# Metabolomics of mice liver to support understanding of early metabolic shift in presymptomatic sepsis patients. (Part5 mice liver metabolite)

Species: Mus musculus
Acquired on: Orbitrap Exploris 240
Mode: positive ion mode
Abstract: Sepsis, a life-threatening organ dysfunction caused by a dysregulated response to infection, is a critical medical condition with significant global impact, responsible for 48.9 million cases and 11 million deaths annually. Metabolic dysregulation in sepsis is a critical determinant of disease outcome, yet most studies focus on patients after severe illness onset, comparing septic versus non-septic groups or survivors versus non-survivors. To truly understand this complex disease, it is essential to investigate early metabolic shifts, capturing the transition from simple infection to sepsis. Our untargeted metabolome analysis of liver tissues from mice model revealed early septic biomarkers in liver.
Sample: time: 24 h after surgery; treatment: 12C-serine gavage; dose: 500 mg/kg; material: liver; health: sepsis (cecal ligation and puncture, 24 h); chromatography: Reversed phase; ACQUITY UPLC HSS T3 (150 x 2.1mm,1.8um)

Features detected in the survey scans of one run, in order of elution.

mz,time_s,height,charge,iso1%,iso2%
421.212,394,5.5e5,-,-,-
345.213,394,4.3e5,-,-,-
364.227,394,4.2e5,2,47,-
372.202,394,3.8e5,-,-,-
553.014,394,3.7e5,3,106,-
630.033,394,3.6e5,3,109,-
503.325,394,3.1e5,-,-,-
688.403,394,2.8e5,-,-,-
334.178,394,2.2e5,-,-,-
794.426,394,2.0e5,1,66,-
529.951,394,1.8e5,-,-,-
630.328,394,1.7e5,-,-,-
639.351,394,1.5e5,-,-,-
417.169,394,1.4e5,-,-,-
540.263,394,1.3e5,-,-,-
598.356,394,1.4e6,-,-,-
478.272,394,1.2e6,2,49,-
781.403,394,7.7e5,2,62,-
332.218,394,2.9e5,-,-,-
575.323,394,2.6e5,-,-,-
644.351,394,1.7e5,-,-,-
578.359,395,1.5e6,2,61,-
620.338,395,9.2e5,1,36,-
509.201,395,7.4e5,-,-,-
487.219,395,5.7e5,-,-,-
282.142,395,4.9e5,-,-,-
516.314,395,4.7e5,-,-,-
438.725,395,4.6e5,-,-,-
566.297,395,4.3e5,3,79,-
273.121,395,3.6e5,-,-,-
620.840,395,3.1e5,2,105,-
656.851,395,2.5e5,-,-,-
694.720,395,2.2e5,3,141,-
785.397,395,1.7e5,-,-,-
874.831,396,1.4e6,-,-,-
472.325,396,1.2e6,-,-,-
874.631,396,1.2e6,1,19,-
371.235,396,1.1e6,2,43,-
875.032,396,1.1e6,-,-,-
875.232,396,8.6e5,-,-,-
729.194,396,8.3e5,3,72,-
729.026,396,7.0e5,3,90,-
874.430,396,6.1e5,1,78,-
697.705,396,4.6e5,3,127,-
542.799,396,4.1e5,-,-,-
787.417,396,1.6e5,-,-,-
86.096,396,1.5e6,-,-,-
797.400,396,1.2e6,-,-,-
331.989,396,1.1e6,3,67,-
846.468,396,9.9e5,2,90,-
574.319,396,8.2e5,2,47,-
796.599,396,8.1e5,1,75,-
302.207,396,7.9e5,-,-,-
324.190,396,5.7e5,-,-,-
612.041,396,5.2e5,3,126,-
511.794,396,5.0e5,-,-,-
542.349,396,4.9e5,-,-,-
664.335,396,4.7e5,3,78,-
664.502,396,4.5e5,-,-,-
497.480,396,4.4e5,2,78,-
489.275,396,4.1e5,2,65,-
822.612,396,3.8e5,-,-,-
775.409,396,2.9e5,-,-,-
828.614,396,2.9e5,-,-,-
651.707,396,2.8e5,3,126,-
171.113,396,2.8e5,-,-,-
786.003,396,2.7e5,-,-,-
492.268,396,2.1e5,-,-,-
328.210,396,2.1e5,-,-,-
581.813,396,2.0e5,-,-,-
346.234,396,2.0e5,-,-,-
788.413,396,1.8e5,-,-,-
164.984,396,1.4e5,-,-,-
336.192,397,1.5e6,1,17,-
646.320,397,1.1e6,-,-,-
368.161,397,9.4e5,-,-,-
497.794,397,8.1e5,2,60,-
358.174,397,7.9e5,-,-,-
373.281,397,7.7e5,-,-,-
524.004,397,7.5e5,3,99,-
433.748,397,5.9e5,-,-,-
581.335,397,4.9e5,3,87,-
296.158,397,4.9e5,-,-,-
256.166,397,4.7e5,-,-,-
413.755,397,4.5e5,-,-,-
503.262,397,2.5e5,-,-,-
742.549,397,2.5e5,-,-,-
618.325,397,2.4e5,-,-,-
225.160,397,2.1e5,-,-,-
615.988,397,1.9e5,-,-,-
617.814,397,1.7e5,-,-,-
382.245,397,1.6e5,-,-,-
704.135,397,1.4e5,-,-,-
449.241,398,1.5e6,-,-,-
449.040,398,1.4e6,-,-,-
449.441,398,1.1e6,-,-,-
518.801,398,1.1e6,2,46,-
580.070,398,7.7e5,-,-,-
579.819,398,6.2e5,2,59,-
566.544,398,5.9e5,-,-,-
449.642,398,5.4e5,-,-,-
574.528,398,4.8e5,-,-,-
772.757,398,4.2e5,3,126,-
806.896,398,3.7e5,-,-,-
574.779,398,3.7e5,-,-,-
187.096,398,3.2e5,-,-,-
709.721,398,3.1e5,-,-,-
858.454,398,2.7e5,-,-,-
398.231,398,2.7e5,-,-,-
567.298,398,2.5e5,-,-,-
755.057,398,2.1e5,3,136,-
171.102,398,2.1e5,-,-,-
517.315,398,1.8e5,-,-,-
831.416,398,1.1e6,-,-,-
831.618,398,9.8e5,-,-,-
831.216,398,8.4e5,1,30,-
527.356,398,7.3e5,-,-,-
623.841,398,5.4e5,2,37,-
504.613,398,5.3e5,3,84,-
831.820,398,5.2e5,-,-,-
514.981,398,4.9e5,-,-,-
586.340,398,3.8e5,3,106,-
657.675,398,2.9e5,3,69,-
213.160,398,2.8e5,-,-,-
612.647,398,2.6e5,3,90,-
568.346,398,2.3e5,-,-,-
377.146,399,1.3e6,-,-,-
607.847,399,7.1e5,-,-,-
399.128,399,6.2e5,-,-,-
608.296,399,4.2e5,-,-,-
327.137,399,3.9e5,-,-,-
800.003,399,3.0e5,-,-,-
623.592,399,3.0e5,2,104,-
799.601,399,2.9e5,-,-,-
799.804,399,2.5e5,-,-,-
334.179,399,1.8e5,-,-,-
199.126,399,1.7e5,-,-,-
704.738,399,1.7e5,-,-,-
799.401,399,1.5e5,-,-,-
559.802,400,1.0e6,2,64,-
675.387,400,9.1e5,3,93,-
665.023,400,7.6e5,3,94,-
336.138,400,6.4e5,-,-,-
373.245,400,6.1e5,-,-,-
596.329,400,6.0e5,2,67,-
708.740,400,5.2e5,3,80,-
867.034,400,4.5e5,2,104,-
676.358,400,4.5e5,3,97,-
598.657,400,4.3e5,3,112,-
281.099,400,3.4e5,-,-,-
669.693,400,3.1e5,-,-,-
603.661,400,3.0e5,-,-,-
546.272,400,2.8e5,-,-,-
899.968,400,2.7e5,-,-,-
705.370,400,2.7e5,-,-,-
395.227,400,2.6e5,-,-,-
771.061,400,2.6e5,-,-,-
570.792,400,2.5e5,-,-,-
710.381,400,2.2e5,-,-,-
706.373,400,2.0e5,-,-,-
350.206,400,1.9e5,-,-,-
639.346,400,1.9e5,-,-,-
635.351,400,1.8e5,-,-,-
604.985,400,1.5e6,3,94,-
338.205,400,1.2e6,-,-,-
577.280,400,1.0e6,2,64,-
474.246,400,9.2e5,-,-,-
392.218,400,5.9e5,-,-,-
669.853,400,5.4e5,2,72,-
203.139,400,5.4e5,-,-,-
766.609,400,4.0e5,-,-,-
647.386,400,3.9e5,-,-,-
346.197,400,2.3e5,-,-,-
662.347,400,2.0e5,-,-,-
586.812,400,2.0e5,-,-,-
796.434,400,1.9e5,-,-,-
771.906,400,1.7e5,2,92,-
803.427,400,1.7e5,-,-,-
554.330,400,1.5e5,-,-,-
828.638,400,1.5e5,-,-,-
741.384,401,1.4e6,3,112,-
477.618,401,1.3e6,3,88,-
550.284,401,8.6e5,1,32,-
639.401,401,8.0e5,2,71,-
829.209,401,6.3e5,-,-,-
825.954,401,5.1e5,2,108,-
766.408,401,3.9e5,-,-,-
828.709,401,3.6e5,-,-,-
534.312,401,3.3e5,-,-,-
199.180,401,3.3e5,-,-,-
663.569,401,3.2e5,-,-,-
455.246,401,3.1e5,-,-,-
684.326,401,2.8e5,-,-,-
223.154,401,2.6e5,-,-,-
601.356,401,2.1e5,-,-,-
445.758,401,1.7e5,-,-,-
703.371,401,1.6e5,-,-,-
239.137,402,1.3e6,-,-,-
146.117,402,1.2e6,-,-,-
811.745,402,1.2e6,3,127,-
219.113,402,1.1e6,-,-,-
202.086,402,1.1e6,-,-,-
703.905,402,1.0e6,2,97,-
752.401,402,9.9e5,3,145,-
621.321,402,9.0e5,-,-,-
289.116,402,7.1e5,-,-,-
828.960,402,6.1e5,2,86,-
311.164,402,4.6e5,-,-,-
397.112,402,4.6e5,-,-,-
784.408,402,4.0e5,-,-,-
452.244,402,3.7e5,-,-,-
451.843,402,3.3e5,-,-,-
663.367,402,2.8e5,-,-,-
495.774,402,2.6e5,-,-,-
416.249,402,2.3e5,-,-,-
808.428,402,1.5e5,-,-,-
354.200,402,1.4e6,-,-,-
582.810,402,1.3e6,-,-,-
554.811,402,1.3e6,2,63,-
582.559,402,1.2e6,2,81,-
381.213,402,1.0e6,-,-,-
776.411,402,1.0e6,3,116,-
643.356,402,8.5e5,2,90,-
375.130,402,8.0e5,-,-,-
226.081,402,6.8e5,-,-,-
845.428,402,5.6e5,3,151,-
594.311,402,4.8e5,-,-,-
583.312,402,4.7e5,-,-,-
674.052,402,4.2e5,3,110,-
207.057,402,3.9e5,-,-,-
609.312,402,3.6e5,-,-,-
609.060,402,3.4e5,2,94,-
701.878,402,3.3e5,2,121,-
469.289,402,3.2e5,-,-,-
634.574,402,2.6e5,-,-,-
201.123,402,2.4e5,-,-,-
165.091,402,1.9e5,-,-,-
481.295,403,1.1e6,2,50,-
412.210,403,8.8e5,-,-,-
703.428,403,6.1e5,-,-,-
605.336,403,5.8e5,2,62,-
493.956,403,5.6e5,-,-,-
781.417,403,4.5e5,-,-,-
581.326,403,3.5e5,-,-,-
73.065,403,3.3e5,-,-,-
681.842,403,3.1e5,2,72,-
702.715,403,3.0e5,3,128,-
781.750,403,2.3e5,-,-,-
701.375,403,1.9e5,-,-,-
592.314,403,1.8e5,-,-,-
754.745,403,1.3e5,-,-,-
257.150,404,1.5e6,-,-,-
275.160,404,1.2e6,-,-,-
559.344,404,8.5e5,2,68,-
275.113,404,6.7e5,-,-,-
297.142,404,4.2e5,-,-,-
720.652,404,3.9e5,-,-,-
724.006,404,3.4e5,-,-,-
594.877,404,2.9e5,-,-,-
185.117,404,2.5e5,-,-,-
408.250,404,2.4e5,-,-,-
713.385,404,2.1e5,-,-,-
703.611,404,1.3e6,2,47,-
703.358,404,9.1e5,2,120,-
937.478,404,9.1e5,3,143,-
407.265,404,6.7e5,-,-,-
730.406,404,5.7e5,3,79,-
696.874,404,5.3e5,-,-,-
186.149,404,4.3e5,-,-,-
730.909,404,3.9e5,-,-,-
357.215,404,3.9e5,-,-,-
713.425,404,3.6e5,-,-,-
928.829,404,2.9e5,-,-,-
417.235,404,2.6e5,-,-,-
524.830,404,1.9e5,2,74,-
143.107,404,1.9e5,-,-,-
394.197,404,1.7e5,-,-,-
816.416,404,1.7e5,3,123,-
525.299,405,1.4e6,2,67,-
263.142,405,1.1e6,-,-,-
261.145,405,8.3e5,-,-,-
309.181,405,8.2e5,-,-,-
728.870,405,7.4e5,2,64,-
730.575,405,7.1e5,-,-,-
593.667,405,7.0e5,3,108,-
728.622,405,6.0e5,2,106,-
206.154,405,4.0e5,-,-,-
610.325,405,3.7e5,-,-,-
971.159,405,3.2e5,3,178,-
480.922,405,3.2e5,-,-,-
422.582,405,3.0e5,-,-,-
107.085,405,2.2e5,-,-,-
123.117,405,2.1e5,-,-,-
633.368,405,2.1e5,-,-,-
745.381,405,2.1e5,-,-,-
545.293,405,1.7e5,-,-,-
797.436,405,1.5e5,-,-,-
132.102,406,1.1e6,-,-,-
273.121,406,1.0e6,-,-,-
710.439,406,9.7e5,2,76,-
180.102,406,9.0e5,-,-,-
566.810,406,9.0e5,2,57,-
764.918,406,8.7e5,2,46,-
765.169,406,7.2e5,-,-,-
604.352,406,6.7e5,2,65,-
755.898,406,6.1e5,2,66,-
473.961,406,5.9e5,3,76,-
881.462,406,5.7e5,-,-,-
849.474,406,5.4e5,-,-,-
245.150,406,5.0e5,-,-,-
340.260,406,4.5e5,-,-,-
881.520,406,4.4e5,-,-,-
243.170,406,4.2e5,-,-,-
764.669,406,3.8e5,-,-,-
491.256,406,3.8e5,-,-,-
561.820,406,3.2e5,-,-,-
898.173,406,3.0e5,-,-,-
662.884,406,3.0e5,-,-,-
588.310,406,2.8e5,-,-,-
380.218,406,2.1e5,-,-,-
490.288,406,2.1e5,-,-,-
502.777,406,1.9e5,-,-,-
730.240,406,1.7e5,-,-,-
190.086,406,1.4e5,-,-,-
393.731,406,1.2e6,2,36,-
782.954,406,1.1e6,-,-,-
362.208,406,9.9e5,1,20,-
634.682,406,9.4e5,3,93,-
86.096,406,8.1e5,-,-,-
799.762,406,7.4e5,3,94,-
912.945,406,5.8e5,3,123,-
588.995,406,5.0e5,3,107,-
535.689,406,3.7e5,-,-,-
821.773,406,3.6e5,3,113,-
310.150,406,3.2e5,-,-,-
707.362,406,3.1e5,-,-,-
626.354,406,3.1e5,-,-,-
315.105,406,3.1e5,-,-,-
435.270,406,3.1e5,-,-,-
117.091,406,3.0e5,-,-,-
800.284,406,3.0e5,-,-,-
166.086,406,1.9e5,-,-,-
293.123,406,1.7e5,-,-,-
783.098,407,8.4e5,-,-,-
782.811,407,8.1e5,-,-,-
782.670,407,6.7e5,-,-,-
913.111,407,6.5e5,-,-,-
613.333,407,6.4e5,2,62,-
825.002,407,5.8e5,-,-,-
783.242,407,5.7e5,-,-,-
692.814,407,5.4e5,2,70,-
913.445,407,5.0e5,-,-,-
660.886,407,5.0e5,-,-,-
291.134,407,4.9e5,-,-,-
303.132,407,4.9e5,-,-,-
472.782,407,4.9e5,-,-,-
626.389,407,4.9e5,-,-,-
660.635,407,4.3e5,-,-,-
652.013,407,4.0e5,-,-,-
233.102,407,3.2e5,-,-,-
583.031,407,2.8e5,-,-,-
913.779,407,1.9e5,-,-,-
797.104,407,1.6e5,-,-,-
680.355,407,1.5e5,-,-,-
810.425,407,1.4e5,-,-,-
530.330,408,9.2e5,1,36,-
768.429,408,3.5e5,-,-,-
763.114,408,3.0e5,-,-,-
215.125,408,2.9e5,-,-,-
694.914,408,2.7e5,-,-,-
676.757,408,2.7e5,-,-,-
639.354,408,2.3e5,-,-,-
819.415,408,2.3e5,3,99,-
746.064,408,1.7e5,-,-,-
677.858,408,1.3e6,2,64,-
435.228,408,1.1e6,-,-,-
457.210,408,1.0e6,-,-,-
572.815,408,1.0e6,2,59,-
640.328,408,8.9e5,2,64,-
306.145,408,7.9e5,-,-,-
423.258,408,7.6e5,-,-,-
654.850,408,6.1e5,1,30,-
193.143,408,6.0e5,-,-,-
529.279,408,4.7e5,-,-,-
617.675,408,4.5e5,3,118,-
577.641,408,3.5e5,-,-,-
352.221,409,1.2e6,-,-,-
643.995,409,6.0e5,-,-,-
628.785,409,5.7e5,2,52,-
521.970,409,4.8e5,3,78,-
835.453,409,4.3e5,-,-,-
199.144,409,3.4e5,-,-,-
299.139,409,3.2e5,-,-,-
835.286,409,3.2e5,-,-,-
594.318,409,2.3e5,-,-,-
488.308,409,2.2e5,-,-,-
594.859,409,1.9e5,-,-,-
213.160,409,1.8e5,-,-,-
716.247,409,1.7e5,-,-,-
568.309,409,1.6e5,-,-,-
